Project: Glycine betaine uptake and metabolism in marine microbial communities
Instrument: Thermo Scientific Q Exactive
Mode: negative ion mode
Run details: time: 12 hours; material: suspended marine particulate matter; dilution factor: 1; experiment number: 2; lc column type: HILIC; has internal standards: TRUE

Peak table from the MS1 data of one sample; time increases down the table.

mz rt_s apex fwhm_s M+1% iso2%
97.0395 724 2.1e5 9 - -
173.0824 724 1.8e5 22 - -
202.0728 724 1.7e5 16 - -
133.0396 724 1.5e5 5 - -
203.0931 724 1.2e5 6 - -
60.8695 725 6.5e5 6 - -
132.0291 725 3.0e5 15 - -
214.0481 725 2.6e5 10 - -
227.9095 725 1.9e5 21 - -
61.0050 726 2.5e5 18 - -
96.9588 726 1.6e5 14 - -
131.0352 727 6.2e5 8 - -
118.0399 727 5.7e5 9 - -
171.0667 727 5.3e5 8 - -
133.0508 727 5.2e5 8 - -
175.0617 727 4.4e5 10 - -
198.0778 727 2.7e5 11 - -
177.0773 727 2.6e5 10 - -
60.9570 727 2.4e5 13 - -
172.0620 727 2.3e5 13 - -
144.0557 727 2.2e5 14 - -
210.0780 727 1.6e5 8 - -
88.0391 727 1.3e5 15 - -
121.0508 728 6.5e5 9 - -
157.0511 728 5.4e5 8 - -
130.0400 728 5.0e5 5 - -
105.0446 728 4.6e5 10 - -
186.0779 728 3.7e5 8 - -
103.9977 728 1.5e5 40 - -
228.0886 728 1.4e5 11 - -
96.0555 728 1.3e5 13 - -
163.0616 729 6.1e5 9 - -
148.0506 729 6.1e5 6 - -
159.0667 729 5.0e5 9 - -
122.0347 729 4.7e5 10 - -
134.0349 729 4.3e5 13 - -
108.0191 729 3.1e5 11 - -
147.0666 729 2.6e5 13 - -
116.0242 729 1.9e5 8 - -
80.9155 729 1.9e5 8 - -
190.0728 729 1.8e5 14 - -
160.0508 729 1.8e5 8 - -
100.0392 729 1.0e5 9 - -
72.0078 729 1.7e5 16 - -
60.9735 729 1.6e5 12 - -
216.0886 729 1.4e5 22 - -
60.9564 731 3.5e5 16 - -
171.1382 731 1.6e5 5 - -
73.0282 732 3.8e5 21 - -
75.9933 733 1.9e5 30 - -
147.0288 734 9.2e5 12 - -
77.0534 734 3.3e5 10 - -
129.0182 734 1.7e5 23 - -
171.0153 735 6.9e5 12 - -
142.9797 735 1.9e5 11 - -
145.0132 736 3.5e5 8 - -
141.0003 736 1.1e5 6 - -
101.0232 737 2.1e5 16 - -
61.0050 738 2.0e5 8 - -
88.0027 739 1.4e5 15 - -
150.0663 740 5.6e5 6 - -
61.0269 740 3.3e5 15 - -
147.0666 740 3.2e5 12 - -
173.0460 740 2.3e5 10 - -
137.0345 740 1.8e5 7 - -
228.0887 740 1.2e5 9 - -
60.8696 740 6.5e5 6 - -
560.8746 740 1.2e5 8 - -
181.0135 741 3.1e5 11 - -
61.0166 742 1.0e6 7 - -
68.0129 742 1.0e6 10 - -
92.0242 742 1.0e6 8 - -
66.0085 742 9.6e5 6 - -
136.0505 742 9.4e5 7 - -
148.0506 742 9.3e5 7 - -
82.0286 742 7.8e5 8 - -
134.0349 742 7.2e5 7 - -
107.0239 742 5.5e5 6 - -
95.0239 742 5.2e5 12 - -
111.0552 742 4.7e5 8 - -
90.0085 742 4.5e5 8 - -
99.0188 742 4.2e5 13 - -
118.0399 742 4.0e5 12 - -
97.0395 742 3.9e5 11 - -
138.0662 742 3.7e5 9 - -
108.0191 742 3.3e5 9 - -
189.0775 742 3.2e5 12 - -
121.0396 742 3.2e5 6 - -
76.0027 742 3.1e5 10 - -
161.0458 742 2.9e5 7 - -
69.0081 742 2.9e5 6 - -
172.0619 742 2.8e5 6 - -
177.0774 742 2.8e5 11 - -
146.0350 742 2.7e5 9 - -
65.9972 742 2.6e5 11 - -
93.0082 742 2.5e5 7 - -
125.0345 742 2.5e5 8 - -
67.0289 742 2.5e5 12 - -
111.0188 742 2.3e5 10 - -
152.0456 742 2.3e5 11 - -
187.0617 742 2.3e5 11 - -
134.0713 742 2.0e5 8 - -
160.0507 742 1.9e5 12 - -
94.0286 742 1.9e5 7 - -
184.0621 742 1.8e5 10 - -
213.0886 742 1.8e5 9 - -
85.0283 742 1.6e5 22 - -
146.0714 742 1.6e5 10 - -
61.0092 742 1.6e5 6 - -
116.0243 742 1.6e5 10 - -
135.0552 742 1.3e5 8 - -
100.0028 742 1.2e5 13 - -
121.0508 743 5.7e5 8 - -
60.9787 743 2.6e5 14 - -
138.0186 743 1.6e5 42 - -
60.9673 744 6.4e5 7 - -
116.9333 744 1.0e5 13 - -
89.0232 744 9.9e4 8 - -
101.0344 745 1.1e5 25 - -
130.0399 746 5.6e5 12 - -
76.9868 746 2.4e5 7 - -
216.0887 746 1.9e5 9 - -
87.0188 746 1.9e5 17 - -
96.9589 746 1.6e5 20 - -
129.0910 746 1.5e5 12 - -
162.9592 746 1.3e5 18 - -
157.0510 747 6.2e5 8 - -
72.0078 747 2.1e5 17 - -
127.0501 747 1.3e5 11 - -
135.9441 748 1.2e5 37 - -
140.9645 749 3.0e5 32 - -
238.9484 750 2.3e5 76 - -
227.9039 753 2.2e5 45 - -
91.0289 754 1.1e6 7 - -
163.0616 754 9.2e5 7 - -
148.0506 754 8.3e5 8 - -
92.0242 754 8.1e5 7 - -
136.0505 754 7.7e5 9 - -
121.0508 754 7.2e5 8 - -
131.0352 754 7.2e5 8 - -
157.0511 754 6.1e5 8 - -
105.0446 754 5.8e5 9 - -
123.0552 754 5.3e5 9 - -
175.0617 754 5.1e5 7 - -
159.0667 754 5.1e5 8 - -
186.0779 754 4.5e5 8 - -
162.0664 754 4.1e5 9 - -
156.9422 754 2.6e5 28 - -
187.0618 754 2.6e5 4 - -
121.0395 754 2.6e5 5 - -
132.9832 754 2.4e5 47 - -
249.9701 754 2.4e5 23 - -
160.0508 754 2.4e5 4 - -
152.0456 754 2.2e5 6 - -
188.9537 754 2.0e5 30 - -
96.0555 754 1.8e5 20 - -
94.0285 754 1.5e5 5 - -
133.0395 754 1.3e5 7 - -
272.9242 754 8.6e4 8 - -
121.0284 754 1.0e6 13 - -
198.0779 754 3.3e5 27 - -
173.0823 754 2.2e5 8 - -
125.0345 754 2.1e5 5 - -
213.0727 754 1.8e5 21 - -
172.9760 754 1.7e5 34 - -
151.0612 754 1.2e5 6 - -
100.0392 755 1.7e5 39 - -
68.0129 756 8.8e5 6 - -
122.0348 756 7.5e5 8 - -
107.0432 756 4.5e5 22 - -
110.0347 756 4.3e5 8 - -
108.0191 756 4.0e5 7 - -
99.0188 756 3.8e5 6 - -
138.0662 756 3.5e5 5 - -
116.0242 756 2.8e5 5 - -
146.0714 756 2.5e5 5 - -
201.0776 756 2.3e5 15 - -
171.1382 756 1.5e5 36 - -
280.9055 756 1.5e5 26 - -
103.0024 759 6.5e5 15 - -
560.8757 759 1.2e5 8 - -
61.0164 761 7.3e5 11 - -
375.1312 761 2.3e5 13 - -
210.0590 761 1.8e5 39 - -
129.0911 761 1.4e5 5 - -
90.0085 762 1.1e6 8 - -
130.0399 762 9.9e5 4 - -
157.0510 762 8.5e5 4 - -
159.0667 762 7.8e5 4 - -
133.0508 762 7.7e5 4 - -
162.0663 762 5.3e5 4 - -
121.0397 762 3.4e5 3 - -
61.0269 762 3.1e5 23 - -
89.0231 762 1.2e5 12 - -
61.0012 764 1.0e6 8 - -
416.1449 764 3.2e5 7 - -
341.1091 764 2.0e5 8 - -
375.1188 765 1.6e5 7 - -
115.0025 765 1.5e5 29 - -
152.9853 765 1.2e5 6 - -
105.9347 765 1.1e5 6 - -
60.9666 766 8.9e5 9 - -
352.1460 766 4.7e5 11 - -
61.0043 767 2.3e5 19 - -
65.0133 768 1.1e6 5 - -
148.0507 768 9.3e5 4 - -
136.0505 768 8.0e5 4 - -
122.0348 768 6.7e5 4 - -
175.0618 768 5.7e5 4 - -
99.0188 768 2.9e5 5 - -
202.0730 768 2.6e5 5 - -
63.9994 768 1.6e5 7 - -
150.0299 768 1.2e5 9 - -
141.0005 769 7.6e4 8 - -
60.9742 770 1.9e5 24 - -
191.0932 770 1.4e5 14 - -
76.9901 771 2.5e5 10 - -
60.8695 772 5.6e5 13 - -
157.0114 772 1.0e5 12 - -
116.9333 772 1.0e5 11 - -
214.0804 773 2.1e5 50 - -
60.9756 773 1.5e5 11 - -
184.0621 774 2.1e5 21 - -
119.0239 774 2.0e5 8 - -
94.0285 774 1.2e5 6 - -
239.1054 774 1.1e5 12 - -
123.9009 775 2.0e5 23 - -
222.9144 775 2.0e5 45 - -
133.0396 775 1.4e5 8 - -
204.0887 776 1.1e5 8 - -
89.0132 776 1.0e5 8 - -
280.9054 777 2.0e5 29 - -
162.9592 777 1.5e5 41 - -
65.0133 778 1.1e6 11 - -
60.9569 778 3.0e5 9 - -
67.0289 778 1.9e5 8 - -
61.0094 778 1.9e5 7 - -
188.0570 778 1.9e5 7 - -
160.0620 778 1.4e5 8 - -
107.0369 778 1.4e5 8 - -
85.0282 778 1.1e5 6 - -
191.0569 778 9.9e4 7 - -
100.9844 780 3.6e5 94 - -
75.9933 780 2.2e5 25 - -
65.9972 781 4.9e5 10 - -
111.0188 781 2.1e5 32 - -
304.9204 781 9.4e4 13 - -
60.9770 783 2.4e5 14 - -
188.9537 783 1.3e5 27 - -
272.9242 783 1.2e5 33 - -
61.0032 784 3.6e5 20 - -
262.9073 784 1.1e5 6 - -
246.9297 785 2.2e5 55 - -
131.0352 786 1.0e6 8 - -
171.0668 786 9.4e5 7 - -
157.0511 786 9.3e5 6 - -
130.0400 786 8.8e5 7 - -
90.0085 786 6.5e5 6 - -
187.0618 786 3.4e5 9 - -
225.0890 786 2.9e5 9 - -
133.0396 786 2.8e5 5 - -
146.0714 786 2.8e5 8 - -
201.0775 786 2.8e5 8 - -
227.9072 786 2.2e5 25 - -
199.0619 786 2.0e5 5 - -
203.0934 786 1.9e5 8 - -
196.0622 786 1.9e5 7 - -
156.0558 786 1.8e5 6 - -
172.9761 787 1.8e5 42 - -
200.9857 787 1.5e5 10 - -
120.0555 788 1.1e6 8 - -
95.0239 788 9.9e5 4 - -
121.0508 788 9.9e5 6 - -
133.0509 788 9.9e5 6 - -
107.0239 788 9.9e5 4 - -
175.0618 788 9.6e5 7 - -
110.0347 788 9.2e5 4 - -
105.0446 788 8.9e5 8 - -
108.0191 788 8.9e5 4 - -
150.0663 788 8.8e5 5 - -
159.0667 788 8.5e5 6 - -
124.0505 788 8.0e5 4 - -
81.0445 788 7.9e5 8 - -
118.0399 788 7.9e5 8 - -
99.0188 788 7.6e5 4 - -
177.0773 788 7.1e5 7 - -
123.0552 788 6.7e5 8 - -
111.0552 788 6.4e5 8 - -
97.0395 788 6.3e5 6 - -
186.0778 788 6.2e5 10 - -
162.0664 788 6.0e5 7 - -
149.0459 788 5.8e5 6 - -
93.0082 788 5.7e5 4 - -
121.0395 788 5.4e5 7 - -
147.0666 788 5.4e5 9 - -
189.0775 788 5.1e5 7 - -
172.0621 788 5.0e5 7 - -
98.0235 788 4.9e5 18 - -
173.0824 788 4.4e5 6 - -
198.0779 788 4.1e5 8 - -
190.0727 788 4.1e5 7 - -
160.0507 788 4.0e5 7 - -
161.0459 788 3.9e5 16 - -
116.0243 788 3.9e5 7 - -
125.0345 788 3.7e5 12 - -
202.0730 788 3.7e5 11 - -
137.0346 788 3.5e5 4 - -
158.0464 788 3.4e5 6 - -
61.0268 788 3.4e5 8 - -
160.0619 788 3.2e5 4 - -
184.0621 788 3.2e5 5 - -
146.0349 788 3.2e5 7 - -
216.0887 788 3.1e5 9 - -
119.0240 788 2.7e5 17 - -
165.0774 788 2.7e5 7 - -
204.0886 788 2.6e5 6 - -
96.0555 788 2.5e5 38 - -
228.0888 788 2.5e5 6 - -
162.0776 788 2.3e5 13 - -
188.0571 788 2.1e5 4 - -
191.0568 788 2.1e5 4 - -
169.0512 788 2.0e5 6 - -
191.0932 788 1.9e5 9 - -
200.0935 788 1.9e5 6 - -
94.0286 788 1.8e5 5 - -
210.0589 788 1.8e5 15 - -
100.0392 788 1.7e5 13 - -
119.0603 788 1.7e5 6 - -
117.0191 788 1.7e5 13 - -
147.0300 788 1.6e5 7 - -
178.0614 788 1.6e5 16 - -
243.0998 788 1.6e5 8 - -
61.0367 788 1.5e5 5 - -
211.0733 788 1.5e5 12 - -
60.9801 788 3.4e5 23 - -
185.0826 788 2.1e5 6 - -
213.0888 788 1.8e5 15 - -
237.1242 790 9.1e4 6 - -
61.0163 792 5.0e5 11 - -
60.9668 794 1.0e6 6 - -
115.0389 794 1.6e5 92 - -
171.9905 795 4.4e5 11 - -
148.9609 795 2.5e5 42 - -
101.0232 795 1.3e5 9 - -
227.9063 796 2.2e5 5 - -
184.9577 796 1.8e5 11 - -
129.0910 796 1.6e5 55 - -
228.9315 796 1.1e5 7 - -
80.9155 796 1.0e5 9 - -
293.1761 796 9.6e4 8 - -
82.0286 797 9.9e5 4 - -
66.0085 797 9.7e5 5 - -
120.0556 797 8.6e5 7 - -
159.0667 797 8.0e5 4 - -
108.0191 797 7.2e5 5 - -
110.0347 797 5.9e5 4 - -
124.0505 797 5.9e5 7 - -
111.0552 797 5.8e5 5 - -
95.0239 797 5.7e5 5 - -
86.0235 797 5.4e5 6 - -
149.0458 797 5.3e5 5 - -
138.0662 797 4.9e5 27 - -
125.0345 797 4.6e5 7 - -
121.0396 797 4.1e5 7 - -
97.0395 797 3.7e5 8 - -
190.0728 797 3.6e5 4 - -
152.0456 797 3.5e5 7 - -
69.0082 797 3.4e5 7 - -
161.0824 797 3.0e5 8 - -
134.0713 797 2.9e5 16 - -
96.0079 797 2.8e5 5 - -
191.0933 797 2.7e5 6 - -
135.0554 797 2.6e5 15 - -
164.0457 797 2.4e5 5 - -
210.0781 797 2.3e5 8 - -
137.0346 797 2.3e5 7 - -
87.0187 797 2.0e5 25 - -
164.0821 797 1.9e5 8 - -
243.1000 797 1.8e5 8 - -
108.0555 797 1.6e5 7 - -
239.1055 797 9.0e4 10 - -
134.0349 798 7.8e5 4 - -
107.0239 798 6.5e5 4 - -
188.0570 798 1.3e5 9 - -
138.0186 798 1.3e5 12 - -
237.0891 799 1.3e5 8 - -
203.0930 802 1.3e5 8 - -
116.9273 803 4.4e5 19 - -
227.9031 803 2.2e5 19 - -
256.9110 803 1.8e5 11 - -
206.9520 803 1.1e5 7 - -
180.9573 805 3.2e5 47 - -
89.0231 806 1.3e5 10 - -
244.9031 806 9.9e4 7 - -
75.9933 807 2.1e5 36 - -
60.9733 807 1.5e5 11 - -
188.9536 809 1.2e5 9 - -
96.0079 809 1.2e5 8 - -
159.0667 810 4.9e5 5 - -
61.0043 810 3.2e5 28 - -
